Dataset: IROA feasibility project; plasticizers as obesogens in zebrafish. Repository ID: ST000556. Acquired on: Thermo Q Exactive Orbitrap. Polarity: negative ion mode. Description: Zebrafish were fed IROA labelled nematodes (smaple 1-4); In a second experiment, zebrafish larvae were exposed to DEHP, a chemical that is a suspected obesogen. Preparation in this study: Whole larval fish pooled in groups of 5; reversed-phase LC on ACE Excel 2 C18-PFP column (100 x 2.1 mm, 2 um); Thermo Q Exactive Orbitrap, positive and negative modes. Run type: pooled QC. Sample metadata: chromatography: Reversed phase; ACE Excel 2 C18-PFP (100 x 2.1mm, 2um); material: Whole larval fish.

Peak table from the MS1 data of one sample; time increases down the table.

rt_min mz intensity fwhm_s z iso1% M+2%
1.84 628.991 5.6e4 2 - - -
1.84 192.093 7.3e4 2 - - -
1.85 89.042 1.3e5 1 - - -
1.85 101.024 1.3e5 1 - - -
1.85 412.052 1.3e5 3 - - -
1.85 130.023 8.0e4 4 - - -
1.86 88.011 1.3e5 3 - - -
1.87 417.071 6.2e4 2 - - -
1.87 113.013 1.0e5 3 - - -
1.88 192.091 1.0e5 2 - - -
1.88 407.007 8.6e4 2 - - -
1.88 197.327 1.3e5 1 - - -
1.89 882.927 7.1e4 4 - - -
1.89 433.030 6.5e4 2 - - -
1.90 100.987 1.1e5 3 - - -
1.90 510.989 8.0e4 2 - - -
1.90 428.015 5.2e4 1 - - -
1.91 309.017 1.2e5 3 - - -
1.91 170.961 1.9e4 2 - - -
1.91 318.962 1.4e5 3 1 9 -
1.91 218.016 7.9e4 3 - - -
1.91 294.993 6.4e4 3 - - -
1.91 216.020 5.0e4 3 - - -
1.91 334.935 4.7e4 2 - - -
1.92 280.989 1.3e5 3 - - -
1.92 88.899 1.3e5 1 - - -
1.92 442.976 6.4e4 3 - - -
1.92 517.008 5.2e4 2 - - -
1.92 232.988 2.1e4 2 - - -
1.92 324.979 1.0e5 3 - - -
1.92 414.975 7.3e4 3 - - -
1.92 252.948 5.8e4 3 - - -
1.92 290.946 4.6e4 3 - - -
1.92 448.994 3.1e4 3 - - -
1.92 248.979 4.8e4 3 - - -
1.93 322.971 4.0e4 2 - - -
1.93 296.954 2.4e4 1 - - -
1.93 250.975 2.3e4 2 - - -
1.93 275.976 2.1e4 2 - - -
1.93 386.950 2.0e4 2 - - -
1.93 532.971 1.8e4 1 - - -
1.93 430.940 5.6e4 3 - - -
1.93 342.960 3.3e4 3 - - -
1.93 293.997 1.8e4 2 - - -
1.94 436.957 2.8e4 2 - - -
1.94 190.740 3.4e4 2 - - -
1.94 238.878 2.4e4 1 - - -
1.95 88.899 1.4e5 2 - - -
1.95 130.014 3.7e4 21 - - -
1.96 162.839 1.8e4 4 - - -
1.96 160.842 1.7e4 2 - - -
1.97 88.901 1.1e5 2 - - -
1.97 232.914 1.6e4 2 - - -
1.97 232.974 7.5e4 16 - - -
1.97 219.893 1.9e4 5 - - -
1.97 204.980 4.9e4 16 - - -
1.98 278.980 3.7e4 16 - - -
1.98 132.995 3.3e4 17 - - -
1.98 221.941 2.9e4 16 - - -
1.99 115.999 2.2e4 8 - - -
1.99 440.886 2.0e4 1 - - -
1.99 128.010 1.5e4 3 - - -
1.99 229.915 1.5e4 6 - - -
2.00 121.030 2.2e4 6 - - -
2.01 246.944 2.7e4 5 - - -
2.01 374.913 2.2e4 3 - - -
2.01 344.880 1.6e4 7 - - -
2.01 208.917 2.6e4 16 - - -
2.02 117.019 2.0e4 6 - - -
2.02 88.901 3.8e4 2 - - -
2.02 162.988 2.5e4 2 - - -
2.03 308.930 1.6e4 4 - - -
2.04 218.960 3.0e4 2 - - -
2.04 180.999 1.8e4 2 - - -
2.04 310.917 1.5e4 3 - - -
2.06 116.035 1.6e4 1 - - -
2.06 82.971 1.6e4 2 - - -
2.06 212.966 1.5e4 2 - - -
2.06 164.927 7.7e4 16 - - -
2.06 230.975 2.2e4 2 - - -
2.07 88.899 1.3e5 2 - - -
2.07 340.937 2.0e4 8 - - -
2.07 328.907 2.8e4 13 - - -
2.07 117.115 1.5e4 1 - - -
2.07 88.901 1.4e5 1 - - -
2.07 313.945 1.7e4 2 - - -
2.08 103.040 2.2e4 4 - - -
2.08 299.859 1.5e4 2 - - -
2.08 144.945 2.0e4 4 - - -
2.08 318.829 1.7e4 1 - - -
2.08 170.921 1.5e4 1 - - -
2.09 312.894 2.8e4 16 - - -
2.09 238.878 2.5e4 4 - - -
2.09 112.004 1.5e4 3 - - -
2.09 256.902 2.1e4 5 - - -
2.09 263.939 1.8e4 5 - - -
2.09 258.971 1.8e4 3 - - -
2.09 184.970 2.9e4 4 - - -
2.09 120.002 1.9e4 3 - - -
2.10 89.011 1.4e5 3 - - -
